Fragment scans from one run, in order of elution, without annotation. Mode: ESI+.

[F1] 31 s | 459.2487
Product m/z & rel. int. \\
43.0173 & 69 \\
45.0452 & 999 \\
45.0702 & 27 \\
74.0960 & 28 \\
79.0532 & 77 \\
89.0591 & 12 \\
111.0812 & 26 \\
119.0866 & 312 \\
120.0873 & 90 \\
121.0619 & 42 \\
131.0832 & 27 \\
135.0803 & 26 \\
136.0811 & 25 \\
153.8591 & 32 \\
195.0968 & 26 \\
201.1636 & 82 \\
209.1302 & 29 \\
237.1097 & 20 \\
237.1475 & 37 \\
329.2897 & 15 \\
347.1686 & 70 \\
351.2632 & 22 \\
352.0796 & 19 \\
415.1938 & 41 \\
415.2170 & 32 \\
459.2487 & 43 \\

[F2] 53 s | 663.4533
Product m/z & rel. int. \\
57.0594 & 16 \\
277.2559 & 11 \\
369.4173 & 43 \\
383.2090 & 17 \\
439.2896 & 47 \\
495.3690 & 254 \\
496.3742 & 39 \\
551.4501 & 517 \\
552.4537 & 110 \\
607.5308 & 999 \\
608.5332 & 301 \\

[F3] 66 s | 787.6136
Product m/z & rel. int. \\
86.0956 & 20 \\
184.0730 & 999 \\
185.0768 & 74 \\
787.6046 & 493 \\

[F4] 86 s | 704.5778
Product m/z & rel. int. \\
184.0734 & 999 \\
185.0765 & 147 \\
186.0780 & 14 \\
704.5776 & 249 \\

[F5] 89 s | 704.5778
Product m/z & rel. int. \\
86.0958 & 12 \\
184.0733 & 999 \\
185.0765 & 174 \\
686.5657 & 11 \\
704.5777 & 241 \\

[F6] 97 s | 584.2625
Product m/z & rel. int. \\
45.0340 & 38 \\
89.0604 & 33 \\
127.0721 & 10 \\
133.0855 & 12 \\
137.0947 & 10 \\
165.0853 & 14 \\
213.1001 & 21 \\
225.0953 & 20 \\
227.1208 & 13 \\
269.1011 & 17 \\
271.1021 & 13 \\
285.1289 & 11 \\
286.1311 & 375 \\
287.1359 & 45 \\
298.1314 & 17 \\
298.7191 & 10 \\
299.1393 & 999 \\
300.1425 & 92 \\
301.1541 & 15 \\
311.2933 & 17 \\
371.2242 & 34 \\
391.2219 & 12 \\
416.1892 & 10 \\
462.1962 & 12 \\
538.7205 & 10 \\
569.2350 & 21 \\
584.2612 & 542 \\

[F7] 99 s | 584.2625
Product m/z & rel. int. \\
89.0601 & 38 \\
101.1084 & 15 \\
107.0862 & 15 \\
123.1166 & 21 \\
131.0665 & 18 \\
133.0845 & 14 \\
141.0406 & 13 \\
155.1059 & 15 \\
177.1128 & 61 \\
224.1075 & 12 \\
227.1145 & 32 \\
253.1329 & 18 \\
286.1313 & 454 \\
287.1394 & 31 \\
288.1484 & 22 \\
298.1268 & 39 \\
299.1388 & 999 \\
300.1440 & 71 \\
311.2881 & 33 \\
327.2016 & 29 \\
371.2278 & 72 \\
446.0217 & 21 \\
497.2568 & 14 \\
511.2305 & 24 \\
540.2552 & 12 \\
569.2378 & 25 \\
570.2452 & 18 \\
584.2622 & 755 \\

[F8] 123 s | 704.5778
Product m/z & rel. int. \\
45.0347 & 13 \\
60.0639 & 18 \\
86.0951 & 23 \\
184.0726 & 999 \\
185.0764 & 170 \\
433.0851 & 13 \\
486.0273 & 10 \\
686.5666 & 24 \\
704.5762 & 226 \\

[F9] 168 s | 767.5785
Product m/z & rel. int. \\
86.0960 & 18 \\
184.0735 & 999 \\
185.0766 & 128 \\
767.5773 & 776 \\

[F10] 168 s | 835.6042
Product m/z & rel. int. \\
86.0969 & 8 \\
184.0736 & 730 \\
185.0766 & 91 \\
835.6046 & 999 \\

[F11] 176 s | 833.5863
Product m/z & rel. int. \\
86.0960 & 17 \\
184.0732 & 999 \\
185.0764 & 43 \\
833.5847 & 410 \\

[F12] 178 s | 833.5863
Product m/z & rel. int. \\
86.0980 & 16 \\
183.1394 & 10 \\
184.0730 & 999 \\
523.3589 & 11 \\
648.4474 & 16 \\
774.5112 & 27 \\
833.5867 & 519 \\

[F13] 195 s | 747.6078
Product m/z & rel. int. \\
86.0968 & 38 \\
124.9987 & 25 \\
184.0735 & 999 \\
185.0770 & 81 \\
186.0753 & 30 \\
279.2711 & 21 \\
385.2767 & 59 \\
607.5126 & 14 \\
747.6075 & 831 \\

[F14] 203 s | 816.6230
Product m/z & rel. int. \\
184.0729 & 503 \\
646.2335 & 12 \\
758.4886 & 16 \\
758.5670 & 999 \\
759.5703 & 248 \\
760.5636 & 12 \\
760.8824 & 11 \\

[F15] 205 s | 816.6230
Product m/z & rel. int. \\
86.0955 & 18 \\
184.0726 & 290 \\
758.0656 & 14 \\
758.5681 & 999 \\
759.5705 & 280 \\
816.6259 & 24 \\

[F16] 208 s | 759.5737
Product m/z & rel. int. \\
86.0963 & 13 \\
184.0739 & 999 \\
185.0771 & 106 \\
759.5740 & 928 \\

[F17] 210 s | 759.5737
Product m/z & rel. int. \\
86.0963 & 14 \\
184.0737 & 999 \\
185.0768 & 113 \\
759.5728 & 950 \\

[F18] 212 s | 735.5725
Product m/z & rel. int. \\
86.0966 & 17 \\
184.0734 & 999 \\
185.0760 & 189 \\
186.0777 & 26 \\
735.5717 & 829 \\

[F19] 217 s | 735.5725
Product m/z & rel. int. \\
86.0963 & 21 \\
184.0736 & 999 \\
185.0767 & 152 \\
186.0759 & 10 \\
735.5732 & 847 \\

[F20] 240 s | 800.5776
Product m/z & rel. int. \\
42.0349 & 20 \\
184.0734 & 765 \\
184.1277 & 17 \\
782.5672 & 999 \\
782.8983 & 10 \\
783.4397 & 11 \\
783.5713 & 238 \\
800.5823 & 70 \\

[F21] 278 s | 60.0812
Product m/z & rel. int. \\
43.0380 & 16 \\
44.0502 & 999 \\
45.0579 & 408 \\
60.0813 & 226 \\

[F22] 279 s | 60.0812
Product m/z & rel. int. \\
42.0345 & 11 \\
43.0179 & 12 \\
43.0377 & 26 \\
44.0502 & 999 \\
45.0578 & 382 \\
60.0811 & 235 \\

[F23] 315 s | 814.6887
Product m/z & rel. int. \\
86.0962 & 13 \\
184.0739 & 999 \\
185.0768 & 106 \\
814.6880 & 448 \\

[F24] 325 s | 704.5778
Product m/z & rel. int. \\
86.0963 & 11 \\
184.0738 & 999 \\
185.0770 & 137 \\
704.5782 & 242 \\

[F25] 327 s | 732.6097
Product m/z & rel. int. \\
184.0734 & 999 \\
185.0767 & 165 \\
186.0771 & 10 \\
732.6083 & 291 \\

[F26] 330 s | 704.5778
Product m/z & rel. int. \\
184.0735 & 999 \\
185.0766 & 152 \\
186.0777 & 11 \\
704.5781 & 218 \\

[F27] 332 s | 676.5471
Product m/z & rel. int. \\
184.0734 & 999 \\
185.0763 & 179 \\
186.0773 & 11 \\
676.5460 & 170 \\

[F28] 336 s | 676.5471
Product m/z & rel. int. \\
184.0733 & 999 \\
185.0766 & 168 \\
186.0714 & 13 \\
228.2155 & 13 \\
336.3208 & 12 \\
338.3382 & 23 \\
427.6940 & 10 \\
475.2665 & 10 \\
658.5344 & 31 \\
676.5466 & 197 \\

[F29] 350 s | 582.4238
Product m/z & rel. int. \\
104.1070 & 217 \\
184.0733 & 140 \\
506.3600 & 51 \\
523.2256 & 26 \\
524.3708 & 999 \\
525.3739 & 137 \\

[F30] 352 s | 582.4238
Product m/z & rel. int. \\
104.1068 & 230 \\
184.0730 & 135 \\
506.3590 & 48 \\
523.2198 & 12 \\
524.3716 & 999 \\
525.3748 & 147 \\

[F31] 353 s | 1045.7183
Product m/z & rel. int. \\
104.1070 & 51 \\
184.0729 & 29 \\
504.3441 & 5 \\
522.3560 & 89 \\
523.3585 & 12 \\
524.3708 & 107 \\
525.3780 & 13 \\
625.4587 & 9 \\
627.4702 & 7 \\
1045.7188 & 999 \\

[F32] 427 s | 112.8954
Product m/z & rel. int. \\
79.0530 & 440 \\
79.0682 & 60 \\
95.0595 & 999 \\

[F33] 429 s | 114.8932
Product m/z & rel. int. \\
40.9598 & 227 \\
43.0341 & 372 \\
45.0328 & 315 \\
57.0580 & 999 \\

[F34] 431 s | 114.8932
Product m/z & rel. int. \\
57.0317 & 378 \\
57.0567 & 999 \\
57.0921 & 41 \\

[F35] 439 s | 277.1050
Product m/z & rel. int. \\
85.0248 & 522 \\
173.1284 & 999 \\
277.1013 & 528 \\

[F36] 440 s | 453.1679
Product m/z & rel. int. \\
59.0584 & 19 \\
115.0724 & 36 \\
133.0794 & 29 \\
178.1109 & 100 \\
235.1592 & 27 \\
238.0621 & 136 \\
238.1080 & 9 \\
253.0723 & 140 \\
337.1681 & 66 \\
453.1667 & 999 \\

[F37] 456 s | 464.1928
Product m/z & rel. int. \\
45.0452 & 69 \\
59.0595 & 544 \\
85.0618 & 300 \\
104.0719 & 93 \\
112.8987 & 155 \\
203.0720 & 999 \\
234.1533 & 462 \\
288.1569 & 462 \\
291.0663 & 190 \\
446.4290 & 69 \\
464.1881 & 573 \\

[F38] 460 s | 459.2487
Product m/z & rel. int. \\
45.0449 & 999 \\
59.0606 & 123 \\
96.9205 & 68 \\
119.0833 & 113 \\
154.0919 & 105 \\
214.1436 & 38 \\
253.0768 & 65 \\
254.7111 & 52 \\
271.1170 & 14 \\
283.2687 & 11 \\
316.1826 & 197 \\
440.1874 & 57 \\
441.8113 & 40 \\
442.1041 & 16 \\
442.8139 & 17 \\

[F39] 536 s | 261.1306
Product m/z & rel. int. \\
133.0752 & 32 \\
137.0942 & 202 \\
137.1382 & 10 \\
159.1141 & 8 \\
200.1074 & 73 \\
261.1310 & 999 \\

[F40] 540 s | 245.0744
Product m/z & rel. int. \\
68.0596 & 134 \\
112.1122 & 57 \\
143.0281 & 236 \\
143.0833 & 8 \\
228.0377 & 38 \\
228.2303 & 13 \\
245.0727 & 999 \\

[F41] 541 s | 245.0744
Product m/z & rel. int. \\
70.0648 & 196 \\
83.0186 & 156 \\
88.0743 & 102 \\
109.0640 & 83 \\
111.0430 & 72 \\
140.0691 & 142 \\
140.1170 & 8 \\
143.0329 & 59 \\
245.0726 & 999 \\

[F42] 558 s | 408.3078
Product m/z & rel. int. \\
64.9769 & 297 \\
81.0184 & 999 \\
94.0255 & 530 \\
119.0892 & 104 \\
136.0770 & 109 \\
147.1152 & 96 \\
150.0895 & 220 \\
164.1008 & 66 \\
165.1142 & 137 \\
184.8866 & 175 \\
191.0048 & 92 \\
195.1165 & 145 \\
206.1474 & 231 \\
207.1378 & 94 \\
236.1622 & 192 \\
248.1603 & 170 \\
250.1788 & 210 \\
251.1371 & 145 \\
253.1198 & 55 \\
255.1262 & 76 \\
265.1866 & 112 \\
266.1705 & 236 \\
268.0594 & 98 \\
278.1685 & 145 \\
292.1831 & 127 \\
356.1116 & 57 \\
406.2777 & 35 \\
408.3072 & 224 \\

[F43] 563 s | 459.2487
Product m/z & rel. int. \\
45.0455 & 999 \\
59.0592 & 174 \\
87.1079 & 30 \\
87.1174 & 13 \\
89.0576 & 16 \\
128.0406 & 53 \\
138.0650 & 201 \\
165.0852 & 17 \\
181.0985 & 96 \\
197.0547 & 18 \\
198.0804 & 78 \\
205.1183 & 37 \\
212.0971 & 121 \\
285.1249 & 136 \\
300.6775 & 18 \\
327.1177 & 60 \\
355.1263 & 23 \\
367.8058 & 50 \\
391.1016 & 23 \\
398.6674 & 18 \\
441.8022 & 132 \\
442.7990 & 24 \\

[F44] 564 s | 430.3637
Product m/z & rel. int. \\
45.0457 & 999 \\
59.0592 & 85 \\
124.0794 & 47 \\
160.0368 & 17 \\
184.0698 & 29 \\
185.1566 & 53 \\
207.0911 & 16 \\
227.1190 & 12 \\
239.1574 & 24 \\
310.1360 & 37 \\
311.2852 & 30 \\
338.2035 & 45 \\
363.0758 & 23 \\
383.2116 & 19 \\

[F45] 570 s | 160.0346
Product m/z & rel. int. \\
43.0192 & 857 \\
43.0432 & 45 \\
85.0284 & 493 \\
145.0930 & 893 \\
160.0365 & 999 \\

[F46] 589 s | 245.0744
Product m/z & rel. int. \\
121.0982 & 157 \\
142.0215 & 90 \\
155.0815 & 125 \\
204.9769 & 38 \\
227.2271 & 155 \\
228.0609 & 134 \\
245.0728 & 999 \\

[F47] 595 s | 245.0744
Product m/z & rel. int. \\
55.0538 & 224 \\
55.0758 & 15 \\
59.0743 & 501 \\
143.0310 & 400 \\
245.0780 & 999 \\

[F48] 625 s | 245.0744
Product m/z & rel. int. \\
68.0581 & 234 \\
113.0433 & 47 \\
125.0372 & 160 \\
143.0250 & 171 \\
146.0716 & 166 \\
163.0966 & 86 \\
228.1478 & 86 \\
245.0734 & 999 \\

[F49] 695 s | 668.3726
Product m/z & rel. int. \\
57.0660 & 11 \\
110.0685 & 39 \\
136.0823 & 48 \\
184.0699 & 126 \\
278.1143 & 81 \\
296.1309 & 225 \\
354.7103 & 14 \\
361.0230 & 5 \\
409.2132 & 57 \\
414.0542 & 17 \\
421.2490 & 115 \\
442.2176 & 16 \\
443.0260 & 16 \\
579.3275 & 157 \\
582.7521 & 11 \\
608.0297 & 44 \\
617.2508 & 60 \\
622.8339 & 33 \\
624.4949 & 92 \\
632.9734 & 12 \\
650.2932 & 85 \\
651.3781 & 56 \\
668.3676 & 999 \\

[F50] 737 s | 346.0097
Product m/z & rel. int. \\
70.0656 & 187 \\
112.0995 & 999 \\
113.1059 & 277 \\
140.0022 & 62 \\
143.0033 & 107 \\
154.0207 & 64 \\
168.0354 & 248 \\
169.0424 & 57 \\
171.0204 & 76 \\
183.9913 & 165 \\
186.0087 & 248 \\
186.0442 & 154 \\
187.0525 & 220 \\
195.0219 & 108 \\
197.0358 & 181 \\
199.0165 & 384 \\
212.0247 & 354 \\
213.0320 & 82 \\
214.0406 & 91 \\
215.0511 & 181 \\
229.9975 & 86 \\
243.0051 & 209 \\
258.0279 & 496 \\
259.0318 & 79 \\
279.0039 & 63 \\
285.0173 & 70 \\
302.0180 & 270 \\
303.0283 & 279 \\

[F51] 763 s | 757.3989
Product m/z & rel. int. \\
89.0580 & 34 \\
98.0560 & 38 \\
121.0491 & 49 \\
165.1003 & 21 \\
273.9529 & 14 \\
281.0442 & 24 \\
348.0175 & 9 \\
445.1223 & 44 \\
463.2691 & 48 \\
477.9274 & 19 \\
487.2249 & 43 \\
502.9407 & 16 \\
503.1065 & 21 \\
503.1294 & 19 \\
555.3042 & 5 \\
668.0249 & 19 \\
668.9562 & 6 \\
669.9832 & 39 \\
699.4800 & 35 \\
712.9728 & 76 \\
713.9882 & 55 \\
717.8896 & 10 \\
739.3867 & 18 \\
739.9340 & 8 \\
740.3593 & 14 \\
741.1920 & 8 \\
754.3108 & 6 \\
757.3975 & 999 \\

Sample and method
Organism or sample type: Homo sapiens
Mass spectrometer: 6545 Q-TOF LC/MS
Dose: 2 uL injection
Data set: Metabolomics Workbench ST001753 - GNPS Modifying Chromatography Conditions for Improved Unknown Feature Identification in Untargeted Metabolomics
